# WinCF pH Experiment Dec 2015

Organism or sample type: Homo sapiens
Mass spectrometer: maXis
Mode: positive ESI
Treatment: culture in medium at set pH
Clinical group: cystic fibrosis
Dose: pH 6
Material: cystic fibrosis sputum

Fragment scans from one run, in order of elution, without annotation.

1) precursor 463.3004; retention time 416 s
122.027 | 102; 127.110 | 87; 133.084 | 114; 136.932 | 79;
138.064 | 104; 181.142 | 82; 184.072 | 209; 211.022 | 84;
233.142 | 89; 239.142 | 86; 265.274 | 119; 266.243 | 92;
270.313 | 99; 281.146 | 105; 302.261 | 97; 307.095 | 143;
309.182 | 105; 333.219 | 110; 335.134 | 81; 345.254 | 97;
351.037 | 94; 353.320 | 84; 366.333 | 91; 375.248 | 110;
393.128 | 82; 395.267 | 81; 409.262 | 82; 414.126 | 114;
415.284 | 94; 417.235 | 97; 418.714 | 94; 423.180 | 82;
444.344 | 89; 445.258 | 94; 461.333 | 86; 463.303 | 999

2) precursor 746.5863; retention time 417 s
124.996 | 60; 133.081 | 66; 184.071 | 999; 185.073 | 103;
199.088 | 59; 211.132 | 65; 246.112 | 61; 264.271 | 55;
265.248 | 65; 282.274 | 51; 302.140 | 65; 308.298 | 90;
317.288 | 63; 328.764 | 54; 346.337 | 63; 349.207 | 77;
349.266 | 64; 377.249 | 81; 388.342 | 63; 405.294 | 59;
407.181 | 65; 419.280 | 71; 420.194 | 54; 506.123 | 59;
539.348 | 59; 567.882 | 53; 577.521 | 52; 601.333 | 60;
603.519 | 70; 605.548 | 199; 606.558 | 156; 616.604 | 65;
620.302 | 55; 647.989 | 62; 744.613 | 73; 746.595 | 128

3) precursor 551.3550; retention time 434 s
101.088 | 20; 122.067 | 21; 133.090 | 46; 134.095 | 24;
142.128 | 22; 149.020 | 20; 153.099 | 23; 184.071 | 140;
204.072 | 21; 210.100 | 22; 238.025 | 20; 248.209 | 25;
253.085 | 22; 258.173 | 24; 266.276 | 20; 270.315 | 60;
271.310 | 39; 277.214 | 33; 292.225 | 25; 293.237 | 24;
295.204 | 27; 301.144 | 37; 313.307 | 24; 314.247 | 31;
323.183 | 23; 327.961 | 22; 331.205 | 24; 355.128 | 20;
367.314 | 26; 375.168 | 24; 396.811 | 20; 425.203 | 22;
427.038 | 21; 434.991 | 22; 507.117 | 22; 551.355 | 999

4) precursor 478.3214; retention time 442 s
119.085 | 115; 121.100 | 96; 133.104 | 98; 136.939 | 76;
155.011 | 83; 184.074 | 85; 185.072 | 83; 212.947 | 85;
234.100 | 91; 239.112 | 80; 252.149 | 113; 264.270 | 96;
269.898 | 83; 306.851 | 105; 333.328 | 105; 336.187 | 86;
337.099 | 88; 339.212 | 111; 339.282 | 90; 340.300 | 93;
341.302 | 274; 353.317 | 93; 379.404 | 93; 393.152 | 78;
400.295 | 96; 412.308 | 91; 418.251 | 85; 419.197 | 85;
432.085 | 81; 446.345 | 118; 448.275 | 101; 451.357 | 90;
476.298 | 85; 476.404 | 113; 476.475 | 103; 478.322 | 999

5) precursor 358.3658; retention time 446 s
95.088 | 241; 99.081 | 134; 102.092 | 129; 106.088 | 139;
107.051 | 177; 107.086 | 258; 110.108 | 201; 114.095 | 172;
118.924 | 148; 133.059 | 124; 138.079 | 186; 161.058 | 172;
163.068 | 177; 164.918 | 175; 184.071 | 201; 189.121 | 136;
207.094 | 141; 232.073 | 146; 256.177 | 122; 257.921 | 141;
262.246 | 146; 264.268 | 184; 265.267 | 124; 268.312 | 136;
274.931 | 134; 295.319 | 141; 297.336 | 139; 298.135 | 122;
310.355 | 167; 313.197 | 148; 315.231 | 124; 339.340 | 158;
340.353 | 260; 341.356 | 155; 350.334 | 136; 358.365 | 999

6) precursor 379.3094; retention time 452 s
105.065 | 103; 109.056 | 111; 109.101 | 92; 122.106 | 183;
135.119 | 94; 136.068 | 102; 136.939 | 127; 138.060 | 102;
142.947 | 115; 149.099 | 94; 151.091 | 119; 164.080 | 135;
168.076 | 139; 177.096 | 92; 180.979 | 96; 184.072 | 115;
194.091 | 155; 195.096 | 211; 195.133 | 151; 201.056 | 100;
227.127 | 137; 231.129 | 127; 250.184 | 94; 264.265 | 189;
265.129 | 92; 267.812 | 96; 279.154 | 141; 295.181 | 165;
296.203 | 100; 305.047 | 105; 310.305 | 94; 314.039 | 100;
316.107 | 117; 345.277 | 131; 377.307 | 121; 379.309 | 999

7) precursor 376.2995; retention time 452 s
94.067 | 288; 102.057 | 251; 111.064 | 251; 118.087 | 304;
149.106 | 234; 151.093 | 214; 156.129 | 238; 166.169 | 275;
179.107 | 210; 181.086 | 197; 182.002 | 136; 184.076 | 243;
193.015 | 292; 194.096 | 884; 195.104 | 197; 198.973 | 321;
202.038 | 210; 226.253 | 238; 274.157 | 206; 282.846 | 140;
304.100 | 136; 307.214 | 144; 310.347 | 127; 311.666 | 234;
313.205 | 177; 319.203 | 206; 319.239 | 140; 326.339 | 333;
327.712 | 144; 331.325 | 193; 333.323 | 197; 359.344 | 456;
360.333 | 132; 374.125 | 263; 374.352 | 308; 376.303 | 999

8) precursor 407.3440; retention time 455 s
95.088 | 133; 123.096 | 99; 124.998 | 161; 140.144 | 101;
150.088 | 96; 167.041 | 120; 169.132 | 105; 171.115 | 124;
175.077 | 109; 184.071 | 999; 192.176 | 107; 224.105 | 99;
237.108 | 112; 253.107 | 124; 262.258 | 146; 264.265 | 587;
275.169 | 171; 279.187 | 99; 293.274 | 101; 295.191 | 135;
307.269 | 120; 314.204 | 103; 331.212 | 133; 333.230 | 116;
337.209 | 101; 341.288 | 107; 343.198 | 116; 347.048 | 114;
349.222 | 122; 355.210 | 107; 356.725 | 107; 358.244 | 97;
365.158 | 109; 367.217 | 118; 392.352 | 139; 405.330 | 116

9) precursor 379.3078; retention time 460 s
98.980 | 47; 107.088 | 50; 121.060 | 68; 122.104 | 59;
125.038 | 44; 126.125 | 48; 146.101 | 41; 154.057 | 41;
156.077 | 43; 158.152 | 50; 161.131 | 80; 179.149 | 47;
182.080 | 97; 184.072 | 155; 186.218 | 46; 195.086 | 42;
235.193 | 74; 244.944 | 72; 250.080 | 46; 253.151 | 43;
253.945 | 46; 264.294 | 51; 275.202 | 64; 287.236 | 45;
301.122 | 38; 324.148 | 47; 329.193 | 57; 333.234 | 42;
339.175 | 47; 345.262 | 44; 355.761 | 44; 359.920 | 41;
360.335 | 43; 362.243 | 40; 363.375 | 51; 379.310 | 999

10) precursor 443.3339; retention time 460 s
104.106 | 213; 109.099 | 101; 112.112 | 114; 118.085 | 105;
123.987 | 101; 124.996 | 172; 130.142 | 95; 140.090 | 114;
173.029 | 118; 174.087 | 129; 175.114 | 110; 184.065 | 217;
185.148 | 170; 203.074 | 123; 223.058 | 109; 224.099 | 103;
225.043 | 114; 239.995 | 107; 244.158 | 110; 255.138 | 131;
264.265 | 101; 277.190 | 97; 296.233 | 110; 296.303 | 131;
298.980 | 120; 304.120 | 122; 307.245 | 105; 310.308 | 127;
324.177 | 95; 328.357 | 95; 367.361 | 131; 370.351 | 116;
372.278 | 116; 411.186 | 116; 440.368 | 165; 443.334 | 999

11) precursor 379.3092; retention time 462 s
96.079 | 56; 108.047 | 73; 109.064 | 60; 109.983 | 64;
112.080 | 56; 119.087 | 68; 124.998 | 102; 131.003 | 73;
136.934 | 60; 147.117 | 52; 151.152 | 65; 159.034 | 93;
175.146 | 62; 184.076 | 306; 185.076 | 56; 202.134 | 55;
224.126 | 55; 232.069 | 52; 232.136 | 49; 237.167 | 51;
250.976 | 61; 264.264 | 231; 265.269 | 56; 280.304 | 57;
293.298 | 55; 308.330 | 63; 311.272 | 63; 327.935 | 63;
329.204 | 51; 331.256 | 57; 337.201 | 51; 343.241 | 60;
360.339 | 52; 362.345 | 49; 377.277 | 64; 379.308 | 999

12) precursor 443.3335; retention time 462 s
97.104 | 94; 101.054 | 81; 107.103 | 70; 110.073 | 73;
112.110 | 69; 114.063 | 65; 118.078 | 66; 123.114 | 123;
126.119 | 74; 135.084 | 69; 136.061 | 74; 144.078 | 101;
157.094 | 68; 166.051 | 74; 184.067 | 149; 187.163 | 80;
188.043 | 77; 203.014 | 68; 243.149 | 81; 261.132 | 74;
264.232 | 89; 264.271 | 69; 270.166 | 84; 276.271 | 78;
277.184 | 66; 296.291 | 86; 298.087 | 84; 302.224 | 66;
320.273 | 84; 355.210 | 73; 364.255 | 70; 378.216 | 69;
404.282 | 77; 426.771 | 82; 441.194 | 68; 443.332 | 999

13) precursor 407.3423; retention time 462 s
123.114 | 80; 124.071 | 91; 125.103 | 81; 133.088 | 81;
150.064 | 98; 152.116 | 93; 156.171 | 88; 167.088 | 90;
171.001 | 78; 173.014 | 104; 184.014 | 104; 184.072 | 999;
186.080 | 84; 189.066 | 80; 195.122 | 88; 199.102 | 95;
203.077 | 84; 223.136 | 87; 242.118 | 83; 263.261 | 80;
264.266 | 504; 267.291 | 118; 313.205 | 105; 326.220 | 84;
331.206 | 208; 334.316 | 85; 337.204 | 77; 340.224 | 95;
345.236 | 80; 347.182 | 78; 359.226 | 84; 385.312 | 90;
392.345 | 91; 405.222 | 143; 405.259 | 90; 405.402 | 100

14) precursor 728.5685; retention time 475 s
144.066 | 63; 168.069 | 97; 179.181 | 61; 184.073 | 999;
184.114 | 87; 185.072 | 61; 186.069 | 66; 197.155 | 73;
239.229 | 62; 270.235 | 75; 289.281 | 100; 322.312 | 61;
330.294 | 91; 332.284 | 63; 335.223 | 62; 337.271 | 163;
338.273 | 126; 339.287 | 224; 340.287 | 139; 341.318 | 94;
374.275 | 63; 392.152 | 64; 392.295 | 125; 482.056 | 64;
543.503 | 76; 558.387 | 64; 585.523 | 92; 586.513 | 67;
588.541 | 123; 589.526 | 78; 591.519 | 71; 633.578 | 62;
666.508 | 90; 668.490 | 63; 725.557 | 107; 726.559 | 110

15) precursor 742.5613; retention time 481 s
102.055 | 37; 109.028 | 34; 125.003 | 36; 126.061 | 36;
138.049 | 43; 140.064 | 39; 144.068 | 41; 146.983 | 32;
164.921 | 39; 164.997 | 32; 168.063 | 79; 172.956 | 39;
183.884 | 34; 184.071 | 999; 185.079 | 101; 204.085 | 62;
213.118 | 34; 337.262 | 35; 353.234 | 34; 366.150 | 33;
370.232 | 33; 384.191 | 39; 427.247 | 35; 457.246 | 34;
505.358 | 37; 520.499 | 38; 558.477 | 53; 599.497 | 72;
601.535 | 35; 603.531 | 34; 603.564 | 39; 605.548 | 104;
634.600 | 49; 681.496 | 33; 682.467 | 52; 697.474 | 39

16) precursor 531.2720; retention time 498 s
93.992 | 43; 104.061 | 53; 107.084 | 103; 114.105 | 40;
115.061 | 64; 119.086 | 999; 120.094 | 46; 129.059 | 50;
133.065 | 143; 133.088 | 45; 135.082 | 83; 155.003 | 48;
157.097 | 80; 171.112 | 44; 178.097 | 41; 181.048 | 47;
184.068 | 48; 191.108 | 44; 207.105 | 43; 217.198 | 45;
218.104 | 41; 252.149 | 43; 263.127 | 70; 264.136 | 44;
286.313 | 40; 294.249 | 44; 304.089 | 40; 310.028 | 47;
315.174 | 44; 339.217 | 51; 399.206 | 39; 452.215 | 41;
492.327 | 38; 492.367 | 41; 528.366 | 46; 528.503 | 44

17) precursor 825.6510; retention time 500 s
184.073 | 999; 186.077 | 109; 204.084 | 215; 281.076 | 119;
290.083 | 88; 293.199 | 88; 317.232 | 87; 318.163 | 88;
339.212 | 90; 366.140 | 244; 383.402 | 75; 425.224 | 71;
425.782 | 98; 538.395 | 114; 548.668 | 78; 551.484 | 81;
551.540 | 78; 555.502 | 88; 565.564 | 88; 566.562 | 124;
618.605 | 80; 619.616 | 88; 646.609 | 87; 648.617 | 88;
649.648 | 156; 685.629 | 90; 697.968 | 124; 702.324 | 88;
758.577 | 81; 768.442 | 76; 782.509 | 75; 792.657 | 97;
810.691 | 115; 822.620 | 78; 823.633 | 204; 825.655 | 314

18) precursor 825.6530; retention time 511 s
163.058 | 114; 184.071 | 999; 185.080 | 147; 197.037 | 102;
199.082 | 94; 204.085 | 221; 282.281 | 98; 287.304 | 110;
294.164 | 96; 319.222 | 118; 337.275 | 102; 366.145 | 157;
399.222 | 98; 424.364 | 112; 491.336 | 125; 496.345 | 108;
529.212 | 112; 575.531 | 100; 612.618 | 102; 628.609 | 100;
632.639 | 123; 634.589 | 118; 646.730 | 102; 648.626 | 114;
698.836 | 114; 724.465 | 98; 765.618 | 108; 808.574 | 118;
808.685 | 157; 810.676 | 198; 811.674 | 106; 821.657 | 114;
822.643 | 276; 822.803 | 114; 823.631 | 272; 825.653 | 380

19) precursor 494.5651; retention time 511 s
109.085 | 152; 115.123 | 115; 118.085 | 126; 131.069 | 143;
137.134 | 129; 138.093 | 129; 149.126 | 119; 151.096 | 98;
161.132 | 147; 168.071 | 115; 184.111 | 147; 205.187 | 98;
209.084 | 98; 225.127 | 124; 227.142 | 131; 242.285 | 140;
254.245 | 243; 283.268 | 124; 284.185 | 122; 284.258 | 204;
286.088 | 131; 296.268 | 131; 296.333 | 126; 313.247 | 140;
324.281 | 133; 347.274 | 110; 363.190 | 115; 375.222 | 98;
383.344 | 157; 405.275 | 110; 409.210 | 105; 424.343 | 103;
453.337 | 105; 491.472 | 110; 492.451 | 101; 494.567 | 999

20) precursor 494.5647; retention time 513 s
109.101 | 233; 116.074 | 97; 125.127 | 109; 133.084 | 193;
151.996 | 80; 155.011 | 90; 163.113 | 80; 164.138 | 94;
173.129 | 111; 179.144 | 82; 182.136 | 99; 184.000 | 84;
191.100 | 90; 192.107 | 124; 200.009 | 117; 210.183 | 153;
213.229 | 117; 230.123 | 101; 244.254 | 82; 264.255 | 118;
270.310 | 92; 280.294 | 90; 283.258 | 180; 307.235 | 97;
319.196 | 78; 322.947 | 90; 335.222 | 82; 336.381 | 92;
360.293 | 103; 387.246 | 78; 391.262 | 78; 448.325 | 90;
462.375 | 82; 463.188 | 80; 491.666 | 92; 494.563 | 999

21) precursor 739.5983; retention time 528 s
104.112 | 45; 124.996 | 66; 138.053 | 47; 164.006 | 49;
165.008 | 48; 166.056 | 53; 177.109 | 44; 184.072 | 999;
185.075 | 295; 186.079 | 159; 189.159 | 46; 204.083 | 51;
267.201 | 47; 279.160 | 50; 313.271 | 44; 314.282 | 46;
337.004 | 62; 361.256 | 45; 379.318 | 43; 381.294 | 660;
381.435 | 57; 382.303 | 240; 402.207 | 49; 421.261 | 44;
456.397 | 44; 556.514 | 43; 589.599 | 47; 599.504 | 115;
600.503 | 53; 601.525 | 58; 664.955 | 44; 665.473 | 42;
670.261 | 53; 683.492 | 107; 684.521 | 86; 736.561 | 53

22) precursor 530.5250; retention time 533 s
107.082 | 548; 119.085 | 395; 121.102 | 419; 127.083 | 395;
132.097 | 395; 133.086 | 435; 150.108 | 628; 151.105 | 467;
165.010 | 435; 167.142 | 411; 184.073 | 371; 193.117 | 516;
205.161 | 483; 216.127 | 451; 222.231 | 298; 231.092 | 306;
248.116 | 508; 249.210 | 395; 268.115 | 314; 271.180 | 314;
283.207 | 330; 286.155 | 387; 286.312 | 475; 287.212 | 500;
287.317 | 483; 319.196 | 306; 328.162 | 435; 333.340 | 451;
345.280 | 330; 347.293 | 322; 452.173 | 387; 502.351 | 475;
511.486 | 314; 512.516 | 427; 528.548 | 701; 530.531 | 999

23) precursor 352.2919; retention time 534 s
95.088 | 57; 99.066 | 58; 99.087 | 42; 117.072 | 36;
125.000 | 155; 126.099 | 47; 139.069 | 40; 151.093 | 65;
151.149 | 32; 156.166 | 42; 177.154 | 33; 184.072 | 999;
185.073 | 78; 205.190 | 38; 207.128 | 44; 222.213 | 46;
251.159 | 31; 256.270 | 36; 264.264 | 513; 265.274 | 73;
266.259 | 39; 276.232 | 47; 278.287 | 34; 301.281 | 45;
304.270 | 35; 305.283 | 95; 306.180 | 31; 312.343 | 36;
328.339 | 46; 333.151 | 36; 338.341 | 55; 350.245 | 32

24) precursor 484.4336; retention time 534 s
103.120 | 256; 108.059 | 294; 121.098 | 214; 124.080 | 231;
126.099 | 197; 132.103 | 306; 144.097 | 227; 147.086 | 222;
150.061 | 290; 161.101 | 243; 163.093 | 231; 171.107 | 260;
172.951 | 201; 174.142 | 239; 175.143 | 227; 181.155 | 277;
184.067 | 466; 203.091 | 264; 214.143 | 302; 229.141 | 201;
240.223 | 235; 241.216 | 239; 242.220 | 210; 255.289 | 260;
270.272 | 353; 271.272 | 260; 335.299 | 201; 341.233 | 399;
341.311 | 386; 351.201 | 256; 353.298 | 248; 400.367 | 227;
426.367 | 348; 465.522 | 264; 482.529 | 999; 484.435 | 235

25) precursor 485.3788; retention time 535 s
123.039 | 139; 139.073 | 117; 144.100 | 119; 149.133 | 103;
182.021 | 117; 193.189 | 123; 197.076 | 91; 224.206 | 97;
226.029 | 115; 227.198 | 103; 228.985 | 111; 239.235 | 97;
240.229 | 127; 241.210 | 137; 254.245 | 93; 254.278 | 220;
255.135 | 107; 255.256 | 109; 258.247 | 91; 270.277 | 109;
282.354 | 121; 283.267 | 101; 325.341 | 91; 327.306 | 129;
338.191 | 101; 341.295 | 103; 360.312 | 119; 382.760 | 97;
393.333 | 117; 441.299 | 125; 464.522 | 91; 465.529 | 103;
467.463 | 121; 482.530 | 200; 483.479 | 103; 485.384 | 999

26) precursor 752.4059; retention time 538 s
138.053 | 41; 139.085 | 34; 146.981 | 180; 163.113 | 44;
184.071 | 999; 185.074 | 111; 186.074 | 118; 211.138 | 50;
223.171 | 45; 235.169 | 38; 269.236 | 56; 326.296 | 41;
327.378 | 37; 361.277 | 67; 362.266 | 39; 387.296 | 38;
389.315 | 34; 392.298 | 37; 402.821 | 38; 438.310 | 39;
486.277 | 58; 551.518 | 37; 569.751 | 34; 571.371 | 35;
573.481 | 46; 605.553 | 38; 608.571 | 47; 611.678 | 42;
695.460 | 66; 697.478 | 126; 709.382 | 238; 710.382 | 186;
711.379 | 136; 712.382 | 75; 748.600 | 34; 749.613 | 35

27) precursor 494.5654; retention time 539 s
121.065 | 77; 121.109 | 95; 123.042 | 75; 136.077 | 115;
140.105 | 75; 150.049 | 63; 155.006 | 89; 155.028 | 89;
177.159 | 76; 181.220 | 79; 184.116 | 70; 200.243 | 77;
242.186 | 95; 252.064 | 82; 254.240 | 70; 255.256 | 104;
270.313 | 64; 295.239 | 105; 309.207 | 66; 313.236 | 73;
321.292 | 66; 336.256 | 108; 392.376 | 69; 394.415 | 80;
407.242 | 111; 434.477 | 66; 435.335 | 80; 446.337 | 75;
450.342 | 115; 451.320 | 67; 475.388 | 70; 491.481 | 89;
492.396 | 350; 492.487 | 67; 492.551 | 105; 494.565 | 999

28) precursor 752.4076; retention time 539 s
124.997 | 49; 127.148 | 49; 146.981 | 128; 155.007 | 43;
163.154 | 55; 169.054 | 48; 184.072 | 999; 184.113 | 41;
185.074 | 260; 186.078 | 52; 207.016 | 53; 253.271 | 43;
311.266 | 52; 347.252 | 44; 358.410 | 48; 361.281 | 88;
363.251 | 48; 383.449 | 50; 428.317 | 63; 440.227 | 50;
511.565 | 41; 551.513 | 70; 571.463 | 57; 573.487 | 72;
614.558 | 71; 695.459 | 48; 696.470 | 56; 697.475 | 172;
709.382 | 225; 709.518 | 55; 710.381 | 271; 711.383 | 262;
712.380 | 93; 713.401 | 99; 749.606 | 50; 750.448 | 43

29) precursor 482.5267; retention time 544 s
97.101 | 134; 109.102 | 126; 127.146 | 128; 132.107 | 91;
140.142 | 111; 156.077 | 89; 176.060 | 111; 179.072 | 112;
184.073 | 89; 186.145 | 126; 187.087 | 99; 226.241 | 91;
227.112 | 105; 240.270 | 126; 249.109 | 101; 254.252 | 112;
254.283 | 138; 258.279 | 109; 268.265 | 99; 270.277 | 101;
272.242 | 111; 282.307 | 130; 286.310 | 99; 296.333 | 91;
303.275 | 118; 310.277 | 97; 310.305 | 107; 326.282 | 89;
329.240 | 97; 333.281 | 107; 340.275 | 144; 376.320 | 91;
445.275 | 107; 464.515 | 258; 480.510 | 134; 482.527 | 999

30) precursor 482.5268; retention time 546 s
105.076 | 196; 113.092 | 120; 118.091 | 113; 133.100 | 103;
162.049 | 113; 206.156 | 120; 213.110 | 145; 215.081 | 130;
223.132 | 115; 227.204 | 100; 235.233 | 135; 240.275 | 135;
241.200 | 118; 241.271 | 130; 252.263 | 108; 254.246 | 127;
254.279 | 353; 255.285 | 115; 256.760 | 100; 258.283 | 105;
259.293 | 127; 282.301 | 147; 286.269 | 105; 331.136 | 127;
334.160 | 108; 351.208 | 162; 371.357 | 122; 433.329 | 125;
441.311 | 108; 443.347 | 118; 444.344 | 120; 446.450 | 110;
464.516 | 179; 479.390 | 164; 480.514 | 242; 482.530 | 999

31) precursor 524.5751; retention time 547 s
115.037 | 111; 133.084 | 95; 134.092 | 95; 149.132 | 101;
152.116 | 119; 155.004 | 109; 193.117 | 99; 225.216 | 107;
240.269 | 107; 254.256 | 184; 265.253 | 141; 268.307 | 145;
273.302 | 133; 280.121 | 115; 281.030 | 109; 282.316 | 161;
286.306 | 163; 287.306 | 97; 313.299 | 147; 353.271 | 115;
384.364 | 109; 403.216 | 107; 405.282 | 127; 406.327 | 101;
413.144 | 97; 423.320 | 101; 424.384 | 113; 482.802 | 103;
504.460 | 97; 505.443 | 115; 506.546 | 107; 519.452 | 111;
521.229 | 99; 521.412 | 109; 522.595 | 155; 524.575 | 999

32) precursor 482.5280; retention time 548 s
109.100 | 104; 115.084 | 106; 132.096 | 106; 142.109 | 108;
177.086 | 163; 182.163 | 122; 184.073 | 98; 195.141 | 131;
212.214 | 110; 219.795 | 96; 226.124 | 104; 226.251 | 169;
240.195 | 96; 241.275 | 112; 248.943 | 116; 253.201 | 139;
254.192 | 130; 254.243 | 126; 254.280 | 247; 255.249 | 128;
257.165 | 106; 258.271 | 126; 259.282 | 128; 270.212 | 110;
283.320 | 145; 310.312 | 139; 331.730 | 128; 340.209 | 108;
341.307 | 108; 361.282 | 114; 367.323 | 114; 391.266 | 96;
392.833 | 114; 415.325 | 118; 480.520 | 145; 482.527 | 999

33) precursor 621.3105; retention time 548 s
95.088 | 255; 152.094 | 163; 171.138 | 160; 184.073 | 308;
185.142 | 218; 195.050 | 187; 215.138 | 447; 223.049 | 770;
241.182 | 179; 243.169 | 179; 255.214 | 184; 264.265 | 323;
271.202 | 334; 279.113 | 649; 280.121 | 168; 281.043 | 179;
283.280 | 234; 291.160 | 150; 311.255 | 145; 327.942 | 168;
335.176 | 410; 339.291 | 152; 397.046 | 155; 411.763 | 152;
415.957 | 171; 415.989 | 160; 453.124 | 252; 454.112 | 152;
455.155 | 281; 497.271 | 147; 509.186 | 999; 510.180 | 387;
522.451 | 155; 565.239 | 279; 619.476 | 189; 619.596 | 160

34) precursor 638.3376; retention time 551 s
124.085 | 168; 155.016 | 151; 157.079 | 110; 165.109 | 118;
166.096 | 194; 175.088 | 151; 215.134 | 440; 242.193 | 116;
243.174 | 194; 253.195 | 120; 271.201 | 515; 273.227 | 112;
279.111 | 281; 280.124 | 155; 286.318 | 201; 303.106 | 151;
329.233 | 172; 335.178 | 598; 336.168 | 153; 337.162 | 130;
341.303 | 112; 433.127 | 114; 453.138 | 192; 493.427 | 128;
494.434 | 122; 495.440 | 143; 509.185 | 999; 510.190 | 257;
510.552 | 139; 565.244 | 412; 566.248 | 147; 567.242 | 118;
594.528 | 116; 621.309 | 393; 622.298 | 147; 635.471 | 122

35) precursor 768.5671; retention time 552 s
146.982 | 75; 147.059 | 32; 164.009 | 72; 184.071 | 999;
185.075 | 96; 203.176 | 42; 267.264 | 35; 269.222 | 47;
330.274 | 36; 341.301 | 77; 342.303 | 34; 425.342 | 34;
509.549 | 47; 518.293 | 31; 583.504 | 43; 625.524 | 76;
627.535 | 261; 628.533 | 137; 707.503 | 43; 709.515 | 120;
710.522 | 44; 711.527 | 56; 712.547 | 32; 766.573 | 46

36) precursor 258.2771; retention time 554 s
97.069 | 175; 121.042 | 122; 130.064 | 101; 138.065 | 113;
146.062 | 135; 147.115 | 119; 150.074 | 138; 163.141 | 71;
172.092 | 117; 174.053 | 101; 174.098 | 110; 175.061 | 999;
176.073 | 170; 188.069 | 165; 189.072 | 188; 190.084 | 76;
201.098 | 260; 202.205 | 64; 203.077 | 71; 225.040 | 96;
225.100 | 126

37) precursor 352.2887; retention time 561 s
109.097 | 33; 123.083 | 38; 125.002 | 117; 127.148 | 32;
129.067 | 37; 136.117 | 33; 140.119 | 31; 155.167 | 43;
165.161 | 66; 179.176 | 34; 183.184 | 37; 184.072 | 999;
185.072 | 82; 186.068 | 35; 194.193 | 39; 233.149 | 31;
241.154 | 35; 256.262 | 43; 257.264 | 31; 264.265 | 660;
265.168 | 35; 265.269 | 245; 266.271 | 42; 268.300 | 32;
275.271 | 36; 289.254 | 45; 298.170 | 31; 313.331 | 30;
314.095 | 34; 314.194 | 31; 314.346 | 37; 335.273 | 33;
350.239 | 53; 350.293 | 31

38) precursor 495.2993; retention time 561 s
107.086 | 10; 109.103 | 13; 147.111 | 12; 155.003 | 14;
179.170 | 12; 184.076 | 11; 189.113 | 11; 212.142 | 14;
214.040 | 11; 254.244 | 21; 255.249 | 21; 255.303 | 14;
289.115 | 13; 294.276 | 13; 312.329 | 10; 338.320 | 11;
362.198 | 14; 363.193 | 17; 364.198 | 10; 369.338 | 10;
381.366 | 11; 383.660 | 12; 402.267 | 11; 410.139 | 11;
419.272 | 12; 444.374 | 11; 452.296 | 11; 453.184 | 11;
459.247 | 11; 492.398 | 15; 492.520 | 10; 492.562 | 11;
493.343 | 10; 495.298 | 999

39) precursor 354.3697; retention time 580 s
93.069 | 72; 95.086 | 69; 98.984 | 145; 102.091 | 77;
104.104 | 56; 109.103 | 52; 111.118 | 81; 124.999 | 242;
130.121 | 77; 139.115 | 77; 143.006 | 71; 144.140 | 62;
166.066 | 70; 175.148 | 66; 184.071 | 999; 185.069 | 105;
186.078 | 119; 186.218 | 58; 240.136 | 57; 243.103 | 63;
257.263 | 63; 262.249 | 76; 263.122 | 62; 264.210 | 64;
264.266 | 409; 265.271 | 107; 266.259 | 65; 282.278 | 72;
284.293 | 106; 285.296 | 80; 311.314 | 54; 312.315 | 66;
315.213 | 91; 317.139 | 55; 338.331 | 58; 354.370 | 165

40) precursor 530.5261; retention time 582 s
97.006 | 131; 119.054 | 162; 145.010 | 147; 154.096 | 118;
164.005 | 134; 165.087 | 126; 174.111 | 126; 184.070 | 144;
230.084 | 131; 231.860 | 144; 235.126 | 149; 241.212 | 155;
242.118 | 118; 242.211 | 116; 254.215 | 118; 261.216 | 147;
269.246 | 183; 282.264 | 250; 287.306 | 273; 352.359 | 255;
359.113 | 108; 379.306 | 142; 398.355 | 160; 441.286 | 108;
444.222 | 129; 458.386 | 116; 467.381 | 118; 473.335 | 118;
481.392 | 111; 491.150 | 108; 491.366 | 273; 504.505 | 152;
512.511 | 118; 527.415 | 129; 528.552 | 291; 530.524 | 999
